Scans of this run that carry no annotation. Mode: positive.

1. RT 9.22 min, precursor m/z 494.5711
mass;RelativeIntensity %
74.003;32.6
97.103;26.2
116.052;26.2
142.160;26.8
154.115;25.6
204.081;33.7
215.135;25.0
240.988;32.0
242.280;63.4
243.293;43.6
244.296;27.9
252.852;25.0
257.813;25.0
270.053;25.0
270.311;41.9
271.317;25.0
301.865;25.6
351.110;27.3
406.319;25.0
413.276;30.2
435.255;27.3
454.714;33.7
455.123;100.0
457.129;40.7
462.333;26.2
465.479;26.2
490.672;27.3
492.347;25.6

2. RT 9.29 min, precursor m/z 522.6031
mass;RelativeIntensity %
127.150;53.3
133.087;68.8
143.083;59.8
152.140;53.3
163.074;68.8
184.883;67.6
196.120;50.7
226.949;57.2
236.058;63.7
270.313;100.0
271.318;94.8
293.187;50.7
300.201;57.2
303.229;66.2
312.187;63.7
337.003;58.4
360.866;51.9
380.965;54.5
389.841;51.9
479.262;81.9
482.280;61.0
486.762;54.5
489.228;70.2
490.144;70.2
498.485;57.2
501.355;57.2
516.224;57.2
520.578;84.4

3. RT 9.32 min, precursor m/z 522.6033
mass;RelativeIntensity %
133.084;3.3
142.158;4.7
153.994;3.7
179.063;3.9
184.881;4.3
190.132;4.6
201.166;3.6
235.129;3.5
243.954;3.9
244.096;5.5
253.156;3.6
270.317;3.5
285.284;3.9
333.199;4.5
337.277;3.9
341.217;4.7
349.848;4.4
385.179;3.5
389.845;3.7
442.080;4.4
477.093;4.4
477.402;3.4
480.268;4.0
481.271;4.6
503.108;4.0
519.352;3.9
520.583;5.2
522.597;100.0

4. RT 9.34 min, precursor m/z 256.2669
mass;RelativeIntensity %
50.973;84.3
143.131;74.5
147.986;84.3
188.957;70.6
188.982;100.0
211.766;90.2
227.175;96.1
240.267;58.8

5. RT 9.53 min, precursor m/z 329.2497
mass;RelativeIntensity %
91.054;39.6
97.064;44.1
100.021;45.9
115.073;40.5
119.086;82.0
128.061;51.4
133.105;36.9
137.024;100.0
145.099;42.3
147.115;44.1
155.179;36.9
161.090;42.3
163.148;36.0
171.113;45.9
172.117;39.6
183.115;36.0
194.085;38.7
200.142;37.8
201.129;36.9
215.136;38.7
226.848;35.1
246.150;35.1
249.174;40.5
271.245;36.9
288.314;39.6
300.128;44.1
306.161;48.6
327.188;51.4

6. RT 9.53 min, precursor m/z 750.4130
mass;RelativeIntensity %
100.087;4.0
175.947;4.7
203.104;4.1
219.090;5.1
226.950;4.2
232.172;4.2
233.110;4.5
254.123;4.2
262.213;4.8
266.182;4.6
277.174;4.1
353.240;4.3
370.337;4.0
371.273;4.8
376.231;8.4
430.919;6.7
441.303;4.9
619.251;4.3
645.783;4.5
667.379;4.3
693.333;5.7
694.357;4.3
695.359;5.5
709.379;100.0
710.383;54.8
711.379;46.6
712.384;20.0
746.684;4.2

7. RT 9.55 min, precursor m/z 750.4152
mass;RelativeIntensity %
85.010;4.6
135.008;4.1
154.065;3.9
157.101;4.9
177.071;4.2
203.061;4.3
215.144;4.4
220.889;4.6
253.159;5.8
318.027;4.3
334.082;5.5
407.210;4.4
421.278;4.1
441.307;4.4
447.331;4.6
454.353;4.3
557.956;5.3
673.419;5.0
709.152;4.4
709.378;100.0
710.385;53.0
711.011;4.1
711.374;40.0
711.574;4.3
712.378;10.8
713.400;5.6
717.047;4.0
748.589;4.7

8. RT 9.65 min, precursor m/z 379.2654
mass;RelativeIntensity %
106.949;45.5
107.964;74.6
116.053;54.4
117.048;89.8
149.024;100.0
150.041;68.3
151.872;54.4
161.131;48.1
161.955;48.1
166.064;59.5
175.141;56.9
176.939;49.4
196.974;48.1
198.247;59.5
243.023;55.7
251.080;44.3
253.198;74.6
263.165;46.8
287.207;58.2
293.096;58.2
315.202;58.2
327.899;56.9
334.330;62.0
359.209;46.8
364.316;62.0
377.178;40.5

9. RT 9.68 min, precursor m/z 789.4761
mass;RelativeIntensity %
121.052;8.0
174.084;18.2
175.125;8.1
184.059;9.7
198.051;8.9
217.088;9.7
223.069;8.9
226.959;13.3
228.130;9.3
242.920;8.5
270.975;8.5
298.202;8.7
311.236;10.8
315.142;8.1
376.465;9.9
382.229;8.3
383.234;8.0
383.732;9.7
384.251;9.1
401.257;7.8
446.220;10.8
473.437;9.3
498.931;8.1
548.362;8.9
698.639;10.4
709.358;9.3
787.395;8.9
789.468;100.0

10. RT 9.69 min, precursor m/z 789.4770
mass;RelativeIntensity %
115.078;59.0
148.074;99.0
156.145;50.0
158.971;46.0
176.103;47.0
188.100;47.0
204.935;62.0
206.056;49.0
243.946;58.0
255.174;51.0
301.150;56.0
330.220;58.0
352.194;47.0
366.231;84.1
368.212;46.0
380.254;98.0
381.267;49.0
382.221;74.0
383.229;59.0
400.221;62.0
414.234;71.0
415.224;46.0
432.198;86.0
433.204;87.0
446.219;100.0
613.920;50.0
714.966;58.0
729.960;51.0

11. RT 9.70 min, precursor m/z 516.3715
mass;RelativeIntensity %
108.073;4.7
109.898;3.7
123.112;4.6
128.063;4.7
150.121;3.7
151.132;4.4
154.043;3.8
157.064;4.5
157.141;4.0
212.111;3.5
223.022;4.6
223.129;4.4
233.111;3.9
243.942;3.6
249.142;3.6
251.873;5.1
252.106;3.8
255.149;4.1
346.199;4.8
383.276;4.5
405.253;3.7
438.839;5.8
449.163;3.7
473.358;3.6
483.663;3.8
514.259;4.6
514.529;4.1
516.366;100.0

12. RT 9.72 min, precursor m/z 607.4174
mass;RelativeIntensity %
95.088;5.8
145.095;5.6
173.134;5.9
186.130;5.8
193.105;6.8
196.112;6.1
199.136;6.5
226.165;6.0
233.111;7.9
248.147;12.3
250.255;5.6
251.074;7.0
293.154;5.8
296.181;6.0
296.211;7.7
300.171;5.8
340.751;7.3
362.934;8.2
368.228;8.9
369.239;12.4
385.239;8.3
559.363;6.5
563.050;7.8
563.362;6.4
576.380;6.3
604.302;6.3
604.422;6.3
607.410;100.0

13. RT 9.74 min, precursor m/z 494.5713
mass;RelativeIntensity %
71.029;1.4
180.002;1.4
184.811;1.4
184.892;1.3
201.158;1.3
208.843;1.3
242.281;3.1
267.171;1.4
270.314;5.1
283.315;1.4
284.314;1.3
288.105;1.4
304.812;1.5
345.034;1.3
345.359;1.7
395.996;1.6
413.271;1.7
414.282;1.8
428.223;1.4
441.495;1.6
451.110;1.3
452.439;1.3
476.733;1.4
478.060;1.6
478.713;1.7
491.772;1.4
492.695;1.4
494.566;100.0

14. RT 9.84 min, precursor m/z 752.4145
mass;RelativeIntensity %
158.964;4.0
226.947;6.9
336.042;3.9
344.677;4.0
351.062;3.5
360.323;5.9
361.323;6.1
377.240;3.8
379.931;4.1
387.271;3.9
413.262;26.3
414.264;4.9
415.265;6.5
425.314;3.5
449.132;5.8
480.314;4.0
553.358;4.1
566.892;3.5
693.348;6.2
694.345;7.0
709.381;100.0
710.381;49.9
711.379;62.2
712.371;23.8
713.386;5.3
715.401;3.8
750.467;6.0
750.529;4.6

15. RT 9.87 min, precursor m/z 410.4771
mass;RelativeIntensity %
90.029;17.1
139.116;12.5
175.074;12.2
189.088;15.6
201.022;14.1
203.004;11.3
211.103;14.7
221.929;14.7
228.210;19.9
238.968;11.3
240.830;13.1
243.929;13.1
255.009;12.2
255.272;13.5
258.030;12.5
263.920;12.5
281.004;14.4
301.143;24.8
327.692;15.0
334.297;21.7
343.212;17.1
347.232;13.8
349.903;14.1
380.075;14.7
389.739;11.6
394.238;13.8
396.902;13.5
410.474;100.0

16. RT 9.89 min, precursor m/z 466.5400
mass;RelativeIntensity %
130.162;4.2
140.085;4.5
145.107;6.0
148.971;4.2
150.141;5.1
198.977;4.5
205.078;4.5
210.116;5.6
215.251;6.4
218.054;4.1
242.283;7.1
300.931;4.3
313.086;4.3
313.259;4.2
314.076;4.1
327.226;4.3
327.367;5.6
329.236;6.7
335.913;3.9
340.778;4.6
399.265;4.6
411.247;11.1
433.449;5.9
433.872;4.7
463.358;4.0
464.329;4.6
464.387;7.5
466.534;100.0

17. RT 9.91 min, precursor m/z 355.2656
mass;RelativeIntensity %
64.097;4.9
73.007;4.8
101.039;4.8
108.022;4.2
126.034;4.8
130.158;4.8
140.956;5.2
156.091;4.3
166.159;4.1
172.881;4.4
190.059;5.0
196.112;4.5
220.938;8.4
226.948;5.2
228.949;5.4
242.264;4.1
285.091;4.7
292.171;4.5
309.168;5.5
311.251;4.5
318.657;6.0
324.829;4.5
330.880;4.2
334.091;4.4
334.695;4.4
341.311;5.6
353.283;9.1
355.263;100.0

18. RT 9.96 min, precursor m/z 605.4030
mass;RelativeIntensity %
148.088;4.0
175.115;3.7
201.006;3.7
245.159;5.5
250.127;4.1
254.143;3.5
270.163;6.2
283.169;4.1
297.179;3.8
317.195;3.4
351.225;3.8
408.255;4.1
419.195;3.5
421.072;3.6
450.296;3.8
451.302;3.4
471.876;3.8
492.268;3.4
499.307;5.1
511.308;4.0
513.341;7.7
530.540;3.7
531.150;3.4
539.937;3.5
585.053;3.4
590.694;3.4
603.401;4.7
605.397;100.0

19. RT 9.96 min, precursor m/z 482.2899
mass;RelativeIntensity %
65.022;10.2
66.962;10.2
105.070;31.8
158.966;10.2
204.089;14.8
228.269;9.1
240.276;9.4
243.278;8.9
277.086;9.4
282.345;12.3
284.275;10.8
294.154;9.4
309.176;9.8
326.683;10.8
346.037;9.4
377.200;10.6
387.336;9.1
393.112;12.1
406.418;9.1
406.968;11.2
413.269;100.0
414.272;23.7
415.264;14.6
443.299;12.7
444.227;11.4
479.346;17.1
480.549;66.9
482.283;29.7

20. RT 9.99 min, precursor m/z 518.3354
mass;RelativeIntensity %
113.137;64.5
130.161;41.8
135.115;50.6
137.019;48.1
151.074;49.4
205.874;48.1
210.090;46.8
225.105;67.1
226.945;44.3
242.856;46.8
243.933;45.6
244.929;64.5
270.311;38.0
284.298;60.8
286.157;45.6
314.683;46.8
339.999;46.8
355.767;46.8
375.173;50.6
382.226;55.7
406.201;92.4
452.016;50.6
456.130;59.5
471.275;46.8
515.360;72.1
516.357;73.4
516.507;100.0

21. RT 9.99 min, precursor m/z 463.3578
mass;RelativeIntensity %
97.102;26.7
98.020;28.5
131.086;27.3
145.095;24.2
151.106;32.1
153.831;30.9
173.114;24.9
177.090;22.4
197.117;23.6
229.136;22.4
231.174;25.5
238.779;25.5
242.279;22.4
284.953;33.3
321.677;27.9
349.858;30.9
371.083;26.0
375.200;27.9
386.338;29.7
393.301;100.0
394.295;29.1
421.307;35.2
425.379;25.5
426.159;31.5
433.081;29.1
461.247;26.7
461.364;40.0
463.354;44.2

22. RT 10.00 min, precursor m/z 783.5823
mass;RelativeIntensity %
301.142;9.3
393.299;100.0
394.303;22.4
395.303;3.6
413.266;46.9
414.270;13.0

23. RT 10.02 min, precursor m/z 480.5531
mass;RelativeIntensity %
126.058;4.3
128.104;3.5
136.988;3.3
155.090;4.8
172.111;3.8
189.014;4.9
229.971;3.6
256.270;3.6
298.164;3.5
301.144;8.4
302.898;3.3
338.884;3.3
341.376;3.9
343.933;3.9
346.414;3.7
346.655;3.6
355.215;3.3
361.143;3.3
378.232;3.4
382.120;3.6
393.294;4.3
396.476;3.6
413.267;100.0
413.748;3.7
414.270;42.8
415.270;5.8
415.314;3.6
477.329;3.6

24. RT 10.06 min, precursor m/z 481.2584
mass;RelativeIntensity %
124.890;2.8
135.975;2.0
187.147;2.7
189.016;2.7
204.085;2.3
219.178;2.3
221.852;2.3
239.964;2.4
256.270;2.6
284.147;2.2
301.140;4.8
302.149;2.6
307.239;2.6
343.261;2.1
389.394;2.6
390.707;2.6
402.043;2.1
413.266;100.0
414.271;25.7
414.456;2.4
415.276;6.0
432.939;2.2

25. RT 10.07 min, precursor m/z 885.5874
mass;RelativeIntensity %
171.010;2.6
301.143;4.6
413.266;45.7
414.268;9.7
415.271;3.2
429.255;2.8
494.568;54.5
495.112;2.4
495.301;100.0
495.571;24.0
496.303;33.5
496.574;4.6
497.311;5.4
497.570;2.4
498.318;2.1
498.901;2.0
885.579;8.3

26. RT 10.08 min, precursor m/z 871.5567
mass;RelativeIntensity %
149.026;2.4
301.141;6.6
330.261;2.0
333.313;2.0
412.865;2.0
413.268;100.0
414.269;21.7
415.263;3.0
416.274;2.3
477.318;7.5
478.321;7.3
480.497;2.6
480.548;8.4
481.255;5.5
481.321;2.6
481.361;2.8
481.557;4.2
482.264;4.7
483.300;3.0
533.257;4.6
534.243;3.1
592.277;6.8
593.277;9.4
594.282;5.3
803.551;3.6
804.534;2.3
805.560;2.2
867.598;3.1

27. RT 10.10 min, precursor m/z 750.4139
mass;RelativeIntensity %
117.065;5.2
149.021;5.1
189.013;5.7
226.949;13.3
315.167;6.1
358.158;4.9
362.919;8.4
386.349;7.5
413.267;12.4
414.275;5.1
417.296;5.5
639.353;6.2
645.537;5.9
653.339;7.0
678.315;6.2
693.341;5.9
695.372;5.4
696.355;8.4
707.462;5.3
709.297;6.8
709.378;100.0
709.645;6.2
710.283;6.1
710.382;59.6
711.378;58.9
712.376;33.9
713.376;9.8
747.729;5.5

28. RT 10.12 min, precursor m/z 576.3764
mass;RelativeIntensity %
118.070;8.4
132.988;8.8
147.118;9.2
149.841;11.8
152.142;9.5
156.989;10.3
157.061;9.0
165.019;10.3
169.070;8.4
210.093;13.0
216.144;9.7
217.844;8.4
218.146;13.4
226.953;20.0
241.934;10.1
274.154;9.2
283.157;9.2
353.240;9.0
361.234;100.0
362.230;45.6
387.249;63.3
388.262;19.5
404.256;8.4
405.265;12.6
438.338;9.0
440.191;9.2
516.356;15.8
565.366;8.6

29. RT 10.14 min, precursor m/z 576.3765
mass;RelativeIntensity %
87.121;23.2
119.046;26.5
121.085;23.2
121.912;19.9
138.039;19.9
158.966;22.3
170.960;19.4
226.941;44.6
229.087;20.4
249.114;22.3
263.120;21.8
267.145;19.9
304.886;20.9
354.252;23.2
361.236;61.6
362.237;34.1
374.198;22.3
387.247;100.0
413.264;33.2
431.359;26.1
489.344;22.8
517.378;20.9
520.293;19.9
522.993;23.7
535.271;20.4
566.456;20.9
573.392;56.9
574.401;38.9

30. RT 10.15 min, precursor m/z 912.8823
mass;RelativeIntensity %
226.952;5.9
227.959;3.4
243.072;3.9
245.162;3.2
297.055;3.0
299.159;4.6
301.158;3.4
325.274;3.2
329.227;3.4
375.219;3.3
413.250;7.3
413.282;4.2
414.270;4.0
416.379;3.1
429.266;3.1
451.363;3.0
459.766;3.4
494.579;3.5
503.319;3.4
508.566;5.4
520.992;3.4
522.233;3.4
522.596;100.0
523.599;37.1
524.613;10.5
579.270;3.6
643.814;3.4
909.661;3.7

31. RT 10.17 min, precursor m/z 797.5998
mass;RelativeIntensity %
44.939;3.9
89.926;5.3
116.878;4.0
134.021;3.8
171.004;4.4
172.115;4.1
175.133;5.3
195.101;3.9
301.143;26.5
320.862;6.6
337.702;4.2
372.256;5.5
393.292;6.2
393.303;11.3
404.689;4.8
407.310;64.6
408.325;14.0
409.234;7.4
410.479;4.2
411.469;5.9
413.265;100.0
414.271;12.6
425.176;4.7
427.276;5.9
429.258;4.8
592.805;5.8
601.249;4.5
794.568;4.6

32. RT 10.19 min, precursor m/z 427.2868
mass;RelativeIntensity %
116.050;42.7
148.126;46.0
149.125;37.9
160.974;28.2
161.133;29.8
169.003;36.3
196.181;35.5
204.015;37.1
226.950;100.0
247.132;36.3
263.081;32.3
288.919;35.5
289.908;29.8
294.935;45.1
309.850;29.0
316.173;33.1
340.938;51.6
355.229;29.8
357.150;25.8
362.346;28.2
366.076;60.5
389.998;41.9
424.482;32.3
425.317;46.0
425.348;26.6
425.490;37.9

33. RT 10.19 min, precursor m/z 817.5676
mass;RelativeIntensity %
189.012;5.1
301.139;12.9
315.151;3.8
349.267;3.0
410.135;3.1
411.216;4.2
413.264;100.0
414.269;16.5
415.286;4.4
425.389;3.7
427.222;3.1
427.281;83.0
428.282;29.5
429.239;23.0
429.285;4.2
430.243;7.2
430.899;3.5
431.236;3.9
470.124;3.2
534.267;7.2
535.268;12.9
536.272;8.4
537.272;4.4
539.295;3.9
812.077;3.1
813.569;7.1
814.575;10.8
815.559;6.6

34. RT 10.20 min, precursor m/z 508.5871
mass;RelativeIntensity %
100.079;5.7
135.119;5.1
148.077;7.5
172.130;7.0
193.116;5.5
196.968;6.2
207.957;6.3
219.929;6.1
259.192;7.6
271.311;6.3
284.233;5.8
284.334;5.1
301.133;7.4
316.315;5.1
367.169;5.3
367.917;6.1
371.173;9.6
371.277;5.4
386.297;7.4
403.248;6.2
413.267;32.9
414.276;5.1
440.162;5.5
442.322;5.3
471.809;5.4
506.322;5.7
506.578;10.3
508.580;100.0

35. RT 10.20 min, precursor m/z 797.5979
mass;RelativeIntensity %
116.050;3.1
117.006;2.6
149.022;3.8
158.962;2.7
171.007;2.7
173.886;3.2
226.943;2.7
241.146;2.8
244.165;3.7
301.140;18.5
302.143;4.2
315.272;3.3
355.938;2.7
371.714;2.8
382.084;2.6
393.295;16.9
394.308;2.8
407.311;53.8
408.318;25.2
409.227;4.1
409.319;5.8
410.481;2.6
413.264;100.0
414.268;4.2
427.277;2.9
429.235;3.9
660.779;2.8
733.404;3.0

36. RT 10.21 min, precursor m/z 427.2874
mass;RelativeIntensity %
158.962;4.1
168.210;4.0
184.889;4.6
186.144;4.1
193.077;4.6
197.041;4.7
198.129;4.6
199.153;3.8
203.175;3.7
218.056;3.7
221.260;4.1
223.078;4.3
226.953;12.1
230.964;4.2
258.031;5.0
266.767;4.6
288.109;4.0
301.142;6.9
301.828;3.9
317.191;3.9
327.236;4.6
328.090;3.9
356.690;3.9
423.172;4.6
424.475;11.2
424.508;4.9
425.486;6.9
427.281;100.0

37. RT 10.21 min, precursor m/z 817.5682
mass;RelativeIntensity %
112.087;3.1
205.194;3.1
226.953;4.8
253.882;2.9
301.143;14.8
302.142;4.2
371.243;2.9
382.410;3.0
413.267;100.0
413.351;3.7
414.268;27.2
415.270;6.6
426.342;3.2
427.280;71.2
428.285;24.7
428.873;3.2
429.240;17.6
430.240;8.1
431.249;4.8
445.300;3.4
534.252;3.1
535.267;9.7
536.270;6.8
537.280;4.1
813.566;14.5
814.565;7.0
814.578;8.3
817.566;4.1

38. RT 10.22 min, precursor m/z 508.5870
mass;RelativeIntensity %
116.053;6.5
156.135;8.1
175.961;5.3
188.845;5.3
216.143;10.0
218.127;5.2
229.819;5.8
233.202;5.3
256.300;6.2
257.153;5.8
258.261;6.4
270.322;5.8
271.282;5.4
280.958;6.4
284.291;9.2
286.291;5.9
303.195;6.3
378.255;6.4
413.263;35.5
427.272;7.0
470.738;5.8
491.675;5.3
499.268;5.3
505.500;5.1
506.265;5.6
506.319;6.4
506.516;6.4
508.579;100.0

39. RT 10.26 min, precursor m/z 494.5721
mass;RelativeIntensity %
130.083;1.5
165.903;2.0
196.062;1.9
217.176;1.7
221.826;1.9
233.093;1.6
242.282;3.5
256.254;2.8
261.135;1.5
262.888;1.7
270.289;4.2
270.319;2.8
271.318;4.2
275.864;1.6
294.946;1.5
308.689;1.9
368.281;1.8
413.263;2.5
414.272;2.5
429.294;1.6
441.077;2.2
441.236;1.5
441.294;1.5
476.051;1.7
476.868;2.3
492.474;1.9
492.546;2.2
494.566;100.0

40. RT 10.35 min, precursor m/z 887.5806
mass;RelativeIntensity %
128.955;9.4
158.964;12.7
172.135;10.9
226.948;13.6
362.924;21.0
390.373;10.3
391.282;10.1
407.302;12.3
413.263;45.5
414.266;10.3
415.912;10.1
480.552;9.6
483.330;9.6
493.341;9.6
494.563;100.0
495.304;22.8
495.566;54.7
496.571;19.5
515.286;11.4
522.592;14.0
549.243;11.8
583.882;11.4
591.250;12.7
603.301;9.8
611.259;16.4
883.543;10.7
885.552;11.4
887.569;18.2

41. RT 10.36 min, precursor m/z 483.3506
mass;RelativeIntensity %
119.089;7.1
172.107;7.6
223.218;8.8
228.233;10.6
250.876;7.3
256.267;24.2
257.265;7.9
270.877;7.4
283.825;7.7
301.145;7.1
312.322;7.1
367.404;8.6
372.338;7.4
394.099;8.0
395.253;7.1
413.266;51.9
414.268;8.0
415.272;13.2
420.504;8.0
423.328;25.4
427.276;8.3
441.287;10.1
476.874;7.9
477.295;7.7
480.349;9.8
480.512;100.0
480.543;69.4
481.522;59.5

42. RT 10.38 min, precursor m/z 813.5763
mass;RelativeIntensity %
226.952;10.7
230.152;11.3
242.246;7.4
301.140;9.9
302.159;7.8
310.174;7.8
376.791;6.8
387.039;7.3
413.268;50.4
414.269;8.4
414.936;7.1
419.324;10.1
420.337;8.3
421.333;63.6
422.110;8.8
422.328;18.2
422.433;6.8
427.287;9.6
461.237;12.9
473.828;6.9
507.269;8.4
534.264;56.0
535.272;100.0
536.277;24.2
539.274;7.9
540.280;7.1
617.855;7.3
813.575;52.1

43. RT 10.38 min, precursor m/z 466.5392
mass;RelativeIntensity %
103.898;6.5
118.065;6.8
144.971;6.0
199.140;7.9
226.945;6.2
236.072;6.4
236.136;6.2
240.280;6.2
242.284;10.7
259.101;6.7
259.127;7.3
271.310;5.7
295.162;8.2
304.005;6.5
308.875;7.9
362.924;7.0
364.948;7.1
396.981;8.1
397.231;5.7
402.224;6.0
424.325;8.4
426.016;6.8
427.289;16.7
436.459;6.5
446.689;7.9
459.414;6.5
463.334;6.4
466.535;100.0

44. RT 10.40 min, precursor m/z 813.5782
mass;RelativeIntensity %
105.072;9.7
107.085;9.9
219.092;9.7
226.953;27.2
268.229;10.1
301.145;16.6
309.217;10.1
320.104;12.0
337.859;9.3
413.267;96.4
414.276;19.7
419.304;15.4
421.326;62.5
422.328;37.7
424.266;9.5
424.491;9.5
427.278;22.7
461.237;9.7
478.312;10.1
495.775;14.0
534.264;40.4
535.271;76.5
536.275;50.7
537.241;9.7
537.278;19.5
538.293;10.3
757.488;10.1
813.567;100.0

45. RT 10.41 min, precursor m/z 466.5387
mass;RelativeIntensity %
109.098;7.8
121.104;8.0
165.068;10.7
172.116;7.8
210.119;6.9
213.121;8.2
218.106;6.7
243.212;6.9
284.818;6.7
294.946;8.8
302.918;8.4
311.211;8.4
329.237;6.7
335.318;8.4
339.665;6.9
378.735;10.3
388.276;6.7
395.296;7.8
397.197;9.6
422.341;6.9
426.281;8.0
428.281;6.9
429.158;6.7
434.697;7.1
463.358;8.2
464.332;9.4
464.369;11.3
466.534;100.0

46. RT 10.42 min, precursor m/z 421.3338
mass;RelativeIntensity %
87.078;34.8
87.959;33.9
130.999;56.5
133.103;34.8
148.053;42.6
149.025;42.6
158.993;46.1
159.855;35.6
171.004;43.5
173.119;41.7
181.135;37.4
198.094;100.0
200.864;37.4
205.208;44.4
217.930;42.6
234.919;34.8
249.016;41.7
291.201;35.6
307.100;52.2
310.219;88.7
312.196;38.3
313.694;33.9
367.295;33.9
369.909;35.6
387.350;45.2
416.358;34.8
418.806;49.6
419.320;41.7

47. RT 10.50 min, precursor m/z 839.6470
mass;RelativeIntensity %
141.056;4.6
158.962;4.7
216.978;4.2
226.951;23.2
229.031;4.0
242.918;7.3
327.220;4.5
354.901;5.6
362.931;6.9
374.334;5.0
420.325;4.8
421.331;100.0
422.334;27.9
423.348;6.4
430.925;4.1
441.300;48.2
442.303;15.5
447.295;3.9
457.318;4.4
503.249;6.2
565.238;4.3
566.244;4.1
566.899;6.0
634.880;6.7
670.498;5.0
702.862;7.3
825.809;3.9
837.551;9.7

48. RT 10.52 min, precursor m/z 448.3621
mass;RelativeIntensity %
119.090;7.1
153.896;7.5
165.117;8.7
194.114;7.5
195.097;7.4
205.190;6.8
206.096;7.1
239.244;6.6
242.926;13.2
246.124;7.7
247.130;7.4
261.036;6.6
285.158;7.1
307.984;7.2
317.933;8.9
318.221;38.4
319.227;25.0
336.239;11.8
344.946;6.9
348.267;9.8
359.259;6.6
419.261;8.6
430.343;15.6
431.342;15.2
446.327;12.7
446.359;11.4
446.457;7.5
448.358;100.0

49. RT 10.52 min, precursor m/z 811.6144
mass;RelativeIntensity %
109.100;3.7
128.957;3.7
171.007;6.0
184.892;4.9
189.026;4.2
244.083;3.8
295.193;3.8
301.139;8.0
316.218;3.8
389.172;4.1
393.289;5.2
413.266;68.2
414.274;16.3
415.275;5.9
420.350;4.2
421.331;100.0
421.417;4.5
422.334;31.5
423.340;10.2
424.362;4.1
431.302;4.1
525.314;4.5
534.260;8.0
535.271;34.0
536.276;9.0
537.260;4.0
678.805;3.8
809.498;4.3

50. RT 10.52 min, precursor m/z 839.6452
mass;RelativeIntensity %
133.074;2.2
139.058;2.3
226.951;5.8
242.078;2.4
258.906;2.6
260.879;2.2
265.817;2.2
265.953;2.6
283.692;2.6
315.143;2.5
328.214;2.5
359.418;2.2
375.737;2.5
397.413;2.2
421.330;100.0
422.333;35.1
423.332;10.0
425.330;2.2
441.300;40.7
442.298;16.1
463.347;2.2
490.998;2.3
548.499;2.2
565.234;5.1
566.898;4.4
664.769;2.2
702.869;4.4
839.648;2.6

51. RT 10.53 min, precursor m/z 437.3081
mass;RelativeIntensity %
134.109;43.0
158.999;49.0
176.067;37.0
204.096;67.0
212.103;49.0
230.869;47.0
243.946;46.0
252.881;29.0
255.080;38.0
290.045;40.0
302.338;38.0
321.859;39.0
364.800;36.0
367.675;39.0
371.168;81.0
390.366;49.0
421.387;39.0
435.317;50.0
437.303;100.0

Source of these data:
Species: Cyanobacteria
Instrument: maXis
Method: maXis instrument
Title: Cyanobacterial collection Plate31
Tags: cyanobacteria
